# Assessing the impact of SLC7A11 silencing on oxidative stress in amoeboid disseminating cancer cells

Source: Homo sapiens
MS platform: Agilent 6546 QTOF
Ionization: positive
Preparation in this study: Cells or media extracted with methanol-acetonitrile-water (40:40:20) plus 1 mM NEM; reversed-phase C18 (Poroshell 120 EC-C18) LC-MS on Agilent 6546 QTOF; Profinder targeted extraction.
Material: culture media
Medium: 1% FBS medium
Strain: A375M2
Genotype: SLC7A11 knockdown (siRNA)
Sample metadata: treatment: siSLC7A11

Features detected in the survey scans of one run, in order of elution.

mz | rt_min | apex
598.967 | 6.14 | 7.2e3
444.986 | 6.15 | 1.5e4
412.951 | 6.15 | 1.0e4
642.931 | 6.15 | 9.3e3
230.980 | 6.15 | 8.8e3
230.988 | 6.15 | 6.7e3
444.889 | 6.17 | 9.0e3
582.905 | 6.17 | 7.6e3
139.002 | 6.17 | 6.8e3
258.978 | 6.17 | 6.5e3
664.914 | 6.17 | 6.2e3
226.127 | 6.19 | 1.7e4
210.104 | 6.19 | 8.7e3
502.094 | 6.19 | 7.7e3
288.073 | 6.32 | 6.3e3
110.974 | 6.34 | 1.5e4
237.083 | 6.35 | 1.4e4
215.101 | 6.35 | 1.2e4
354.924 | 6.35 | 9.9e3
370.889 | 6.35 | 7.4e3
428.094 | 6.35 | 6.9e3
156.979 | 6.37 | 1.2e4
220.067 | 6.37 | 1.1e4
214.926 | 6.37 | 9.0e3
138.969 | 6.39 | 8.4e3
332.942 | 6.40 | 1.3e4
286.021 | 6.42 | 1.6e4
143.117 | 6.44 | 7.7e3
299.089 | 6.44 | 7.6e3
727.937 | 6.44 | 6.0e3
129.101 | 6.45 | 3.0e4
381.905 | 6.45 | 1.3e4
365.939 | 6.45 | 1.3e4
529.995 | 6.45 | 1.1e4
475.052 | 6.45 | 7.9e3
686.909 | 6.45 | 5.8e3
327.980 | 6.47 | 1.3e4
519.921 | 6.47 | 1.1e4
494.981 | 6.47 | 1.1e4
457.023 | 6.47 | 8.6e3
428.131 | 6.47 | 7.3e3
415.063 | 6.47 | 7.0e3
170.028 | 6.47 | 6.4e3
270.044 | 6.47 | 5.8e3
140.001 | 6.49 | 3.5e4
152.031 | 6.49 | 3.4e4
473.000 | 6.49 | 3.2e4
167.996 | 6.49 | 3.2e4
297.037 | 6.49 | 3.1e4
314.180 | 6.49 | 2.9e4
426.079 | 6.49 | 2.4e4
174.012 | 6.49 | 1.8e4
410.101 | 6.49 | 1.0e4
343.043 | 6.49 | 7.4e3
555.121 | 6.49 | 7.1e3
568.152 | 6.49 | 6.6e3
181.079 | 6.49 | 6.2e3
281.060 | 6.49 | 6.1e3
439.110 | 6.50 | 4.0e4
121.990 | 6.50 | 2.5e4
423.133 | 6.50 | 1.5e4
461.092 | 6.50 | 1.1e4
705.956 | 6.50 | 9.5e3
327.065 | 6.50 | 9.1e3
124.023 | 6.50 | 9.1e3
252.143 | 6.50 | 8.6e3
459.012 | 6.50 | 5.8e3
445.114 | 6.50 | 5.8e3
198.023 | 6.52 | 1.1e4
653.019 | 6.52 | 7.7e3
104.106 | 6.52 | 6.6e3
508.013 | 6.54 | 3.4e4
214.001 | 6.54 | 1.3e4
102.054 | 6.54 | 1.1e4
124.036 | 6.54 | 8.7e3
152.018 | 6.54 | 7.6e3
249.053 | 6.55 | 1.7e4
977.069 | 6.57 | 5.8e3
683.974 | 6.59 | 1.4e4
699.941 | 6.59 | 9.1e3
514.028 | 6.59 | 8.9e3
662.996 | 6.59 | 6.4e3
509.015 | 6.59 | 6.2e3
286.174 | 6.60 | 1.5e4
567.222 | 6.60 | 6.7e3
646.022 | 6.60 | 6.4e3
151.047 | 6.60 | 6.3e3
801.114 | 6.60 | 5.7e3
226.127 | 6.62 | 3.9e4
523.979 | 6.62 | 1.7e4
609.182 | 6.62 | 6.4e3
276.093 | 6.64 | 2.4e4
668.010 | 6.64 | 8.2e3
157.068 | 6.66 | 3.1e4
249.083 | 6.66 | 1.1e4
101.070 | 6.66 | 8.1e3
801.106 | 6.66 | 6.9e3
277.090 | 6.66 | 5.7e3
118.085 | 6.66 | 5.6e3
130.056 | 6.67 | 3.8e4
566.220 | 6.67 | 2.4e4
150.054 | 6.67 | 2.3e4
112.049 | 6.67 | 6.4e3
113.022 | 6.67 | 5.9e3
254.112 | 6.69 | 3.3e4
661.994 | 6.69 | 2.7e4
795.093 | 6.69 | 1.3e4
266.079 | 6.69 | 1.3e4
763.160 | 6.69 | 1.3e4
250.102 | 6.69 | 1.1e4
244.127 | 6.69 | 8.3e3
971.055 | 6.69 | 6.6e3
587.199 | 6.71 | 2.8e4
852.299 | 6.71 | 2.5e4
182.043 | 6.71 | 2.4e4
470.055 | 6.71 | 2.0e4
779.126 | 6.71 | 1.8e4
136.038 | 6.71 | 1.5e4
139.085 | 6.71 | 1.3e4
933.107 | 6.71 | 1.3e4
472.044 | 6.71 | 1.1e4
955.087 | 6.71 | 9.4e3
470.067 | 6.71 | 8.8e3
1066.206 | 6.71 | 8.8e3
785.142 | 6.71 | 8.6e3
567.207 | 6.71 | 7.1e3
1072.224 | 6.71 | 6.2e3
1242.168 | 6.71 | 5.9e3
890.245 | 6.71 | 5.7e3
210.104 | 6.72 | 2.1e4
492.046 | 6.72 | 1.8e4
603.166 | 6.72 | 1.8e4
108.043 | 6.72 | 1.7e4
167.080 | 6.72 | 1.7e4
741.169 | 6.72 | 9.0e3
874.275 | 6.72 | 8.9e3
1050.236 | 6.72 | 6.4e3
471.056 | 6.72 | 6.3e3
123.067 | 6.74 | 2.4e4
294.088 | 6.74 | 1.5e4
105.044 | 6.74 | 1.4e4
107.072 | 6.74 | 1.4e4
137.046 | 6.74 | 9.7e3
122.059 | 6.74 | 9.4e3
552.237 | 6.74 | 5.6e3
213.085 | 6.76 | 1.8e4
157.096 | 6.76 | 1.6e4
253.077 | 6.76 | 1.1e4
540.157 | 6.76 | 1.1e4
112.038 | 6.76 | 1.0e4
445.005 | 6.76 | 9.5e3
202.179 | 6.76 | 9.3e3
153.039 | 6.76 | 9.2e3
138.054 | 6.76 | 8.4e3
135.054 | 6.76 | 6.7e3
110.034 | 6.76 | 6.6e3
144.084 | 6.76 | 5.8e3
241.153 | 6.77 | 3.6e4
164.081 | 6.77 | 2.1e4
111.054 | 6.77 | 1.7e4
108.055 | 6.77 | 1.6e4
263.112 | 6.77 | 1.1e4
574.216 | 6.77 | 8.7e3
304.184 | 6.77 | 7.7e3
284.129 | 6.77 | 6.6e3
204.133 | 6.79 | 2.6e4
139.049 | 6.79 | 1.0e4
590.183 | 6.79 | 9.6e3
138.101 | 6.79 | 9.3e3
207.122 | 6.79 | 8.2e3
766.145 | 6.79 | 6.2e3
495.031 | 6.81 | 1.5e4
112.086 | 6.81 | 1.1e4
593.260 | 6.81 | 8.9e3
498.107 | 6.81 | 5.9e3
197.127 | 6.82 | 3.7e4
599.321 | 6.82 | 3.1e4
158.091 | 6.82 | 2.8e4
256.175 | 6.82 | 2.5e4
175.118 | 6.82 | 1.5e4
174.110 | 6.82 | 1.4e4
514.073 | 6.82 | 1.2e4
344.128 | 6.82 | 1.2e4
116.070 | 6.82 | 1.1e4
224.101 | 6.82 | 1.0e4
284.140 | 6.82 | 9.6e3
254.159 | 6.82 | 7.1e3
319.072 | 6.82 | 6.9e3
463.143 | 6.82 | 6.6e3
304.136 | 6.82 | 6.3e3
169.132 | 6.82 | 6.3e3
155.117 | 6.82 | 5.7e3
258.143 | 6.84 | 2.6e4
325.086 | 6.84 | 1.9e4
142.085 | 6.84 | 1.3e4
213.122 | 6.84 | 9.7e3
114.102 | 6.84 | 8.1e3
450.163 | 6.84 | 8.1e3
304.107 | 6.86 | 3.6e4
176.064 | 6.86 | 2.1e4
200.075 | 6.86 | 9.6e3
768.347 | 6.86 | 8.7e3
170.099 | 6.86 | 6.6e3
220.933 | 6.87 | 3.1e4
499.086 | 6.87 | 2.6e4
367.992 | 6.87 | 2.6e4
412.861 | 6.87 | 2.4e4
242.915 | 6.87 | 1.8e4
477.104 | 6.87 | 1.8e4
434.843 | 6.87 | 1.4e4
202.923 | 6.87 | 1.3e4
396.895 | 6.87 | 1.1e4
454.217 | 6.87 | 1.1e4
418.877 | 6.87 | 9.6e3
426.152 | 6.87 | 9.5e3
153.021 | 6.87 | 9.1e3
352.015 | 6.87 | 9.1e3
456.824 | 6.87 | 8.7e3
463.115 | 6.87 | 8.3e3
174.122 | 6.87 | 8.2e3
237.082 | 6.87 | 8.1e3
307.145 | 6.87 | 8.0e3
308.064 | 6.87 | 7.8e3
389.973 | 6.87 | 6.8e3
515.051 | 6.87 | 6.5e3
319.078 | 6.87 | 6.4e3
588.823 | 6.87 | 6.2e3
543.954 | 6.87 | 6.0e3
154.083 | 6.89 | 3.4e4
285.164 | 6.89 | 2.7e4
216.053 | 6.89 | 2.6e4
170.048 | 6.89 | 2.1e4
416.257 | 6.89 | 2.1e4
330.033 | 6.89 | 1.4e4
301.075 | 6.89 | 1.4e4
383.958 | 6.89 | 9.6e3
374.913 | 6.89 | 7.8e3
610.804 | 6.89 | 7.7e3
285.175 | 6.89 | 7.5e3
440.858 | 6.89 | 7.2e3
267.143 | 6.91 | 3.0e4
239.101 | 6.91 | 2.1e4
285.103 | 6.91 | 1.6e4
204.133 | 6.91 | 1.4e4
316.134 | 6.91 | 8.9e3
352.012 | 6.91 | 8.3e3
137.044 | 6.91 | 7.6e3
312.103 | 6.91 | 6.7e3
344.056 | 6.91 | 6.0e3
112.050 | 6.92 | 3.1e4
204.061 | 6.92 | 3.0e4
482.214 | 6.92 | 1.6e4
290.121 | 6.92 | 1.1e4
302.121 | 6.92 | 9.3e3
226.043 | 6.92 | 7.5e3
417.971 | 6.92 | 6.8e3
284.122 | 6.94 | 4.1e4
105.044 | 6.94 | 3.9e4
118.064 | 6.94 | 3.5e4
103.053 | 6.94 | 2.9e4
351.120 | 6.94 | 2.9e4
137.058 | 6.94 | 2.8e4
395.989 | 6.94 | 2.0e4
117.056 | 6.94 | 1.3e4
607.980 | 6.94 | 8.3e3
426.005 | 6.94 | 8.2e3
113.070 | 6.94 | 8.2e3
288.106 | 6.94 | 7.2e3
220.026 | 6.94 | 6.8e3
466.236 | 6.94 | 6.6e3
777.929 | 6.94 | 6.5e3
335.143 | 6.94 | 6.4e3
135.067 | 6.94 | 5.9e3
432.021 | 6.94 | 5.6e3
404.023 | 6.96 | 2.8e4
410.039 | 6.96 | 2.7e4
427.179 | 6.96 | 1.8e4
601.967 | 6.96 | 1.6e4
449.160 | 6.96 | 1.6e4
586.000 | 6.96 | 1.4e4
260.195 | 6.96 | 1.4e4
535.116 | 6.96 | 1.2e4
585.095 | 6.96 | 1.0e4
775.107 | 6.96 | 9.1e3
100.021 | 6.96 | 8.9e3
564.009 | 6.96 | 8.0e3
951.069 | 6.96 | 7.6e3
306.116 | 6.96 | 7.6e3
357.186 | 6.96 | 7.5e3
791.071 | 6.96 | 7.0e3
623.948 | 6.96 | 6.5e3
564.018 | 6.96 | 6.2e3
491.141 | 6.96 | 5.9e3
306.104 | 6.96 | 5.8e3
230.137 | 6.96 | 5.8e3
247.073 | 6.97 | 3.7e4
579.985 | 6.97 | 3.2e4
320.071 | 6.97 | 2.4e4
330.200 | 6.97 | 2.4e4
201.068 | 6.97 | 2.4e4
122.026 | 6.97 | 1.8e4
151.982 | 6.97 | 1.7e4
120.010 | 6.97 | 1.5e4
126.000 | 6.97 | 1.3e4
277.029 | 6.97 | 1.3e4
769.091 | 6.97 | 1.2e4
753.123 | 6.97 | 1.2e4
524.188 | 6.97 | 1.1e4
731.144 | 6.97 | 9.4e3
929.087 | 6.97 | 9.0e3
217.062 | 6.97 | 8.6e3
967.034 | 6.97 | 6.3e3
761.963 | 6.97 | 6.3e3
675.137 | 6.99 | 2.4e4
659.168 | 6.99 | 1.2e4
327.133 | 6.99 | 7.4e3
332.190 | 6.99 | 7.2e3
151.047 | 6.99 | 6.3e3
254.111 | 7.01 | 2.3e4
851.099 | 7.01 | 9.7e3
681.152 | 7.01 | 9.3e3
857.115 | 7.01 | 8.5e3
311.151 | 7.01 | 8.4e3
873.083 | 7.01 | 7.1e3
112.038 | 7.01 | 5.8e3
697.118 | 7.01 | 5.7e3
310.075 | 7.02 | 3.7e4
304.148 | 7.02 | 3.4e4
276.093 | 7.02 | 2.4e4
182.043 | 7.02 | 2.3e4
603.165 | 7.02 | 2.1e4
757.146 | 7.02 | 2.0e4
210.104 | 7.02 | 1.9e4
249.053 | 7.02 | 1.3e4
470.055 | 7.02 | 1.2e4
136.038 | 7.02 | 1.2e4
779.125 | 7.02 | 1.2e4
661.993 | 7.02 | 1.1e4
313.148 | 7.02 | 1.0e4
108.043 | 7.02 | 9.9e3
174.122 | 7.02 | 9.7e3
266.079 | 7.02 | 8.7e3
425.185 | 7.02 | 8.6e3
250.102 | 7.02 | 8.6e3
175.106 | 7.02 | 7.3e3
244.128 | 7.02 | 6.7e3
795.090 | 7.02 | 6.4e3
472.044 | 7.02 | 6.4e3
543.236 | 7.02 | 5.7e3
277.077 | 7.04 | 4.1e4
326.130 | 7.04 | 3.7e4
508.012 | 7.04 | 2.7e4
587.199 | 7.04 | 2.7e4
441.162 | 7.04 | 2.6e4
492.047 | 7.04 | 2.4e4
220.067 | 7.04 | 2.1e4
763.161 | 7.04 | 1.1e4
683.974 | 7.04 | 9.5e3
609.182 | 7.04 | 9.5e3
152.031 | 7.04 | 8.8e3
514.029 | 7.04 | 8.7e3
529.993 | 7.04 | 8.2e3
801.107 | 7.04 | 8.0e3
523.978 | 7.04 | 7.5e3
785.143 | 7.04 | 7.1e3
277.090 | 7.04 | 7.0e3
668.009 | 7.04 | 6.8e3
705.956 | 7.04 | 6.6e3
463.144 | 7.04 | 5.6e3
554.173 | 7.06 | 1.8e4
315.182 | 7.06 | 1.1e4
228.085 | 7.06 | 1.1e4
510.145 | 7.06 | 1.1e4
124.036 | 7.06 | 1.0e4
576.155 | 7.06 | 1.0e4
730.134 | 7.06 | 7.1e3
538.196 | 7.06 | 6.3e3
752.114 | 7.06 | 5.9e3
118.085 | 7.06 | 5.9e3
689.988 | 7.06 | 5.7e3
184.059 | 7.06 | 5.6e3
574.120 | 7.07 | 3.6e4
725.325 | 7.07 | 8.0e3
527.162 | 7.09 | 1.5e4
138.101 | 7.09 | 9.0e3
158.080 | 7.09 | 8.6e3
471.020 | 7.09 | 6.7e3
237.131 | 7.11 | 3.6e4
164.080 | 7.11 | 2.2e4
136.086 | 7.11 | 2.0e4
108.054 | 7.11 | 1.6e4
111.054 | 7.11 | 1.5e4
423.145 | 7.11 | 1.3e4
325.086 | 7.11 | 1.0e4
107.059 | 7.11 | 9.9e3
193.106 | 7.11 | 9.7e3
139.049 | 7.11 | 9.5e3
207.122 | 7.11 | 8.2e3
229.116 | 7.11 | 8.2e3
285.103 | 7.11 | 7.9e3
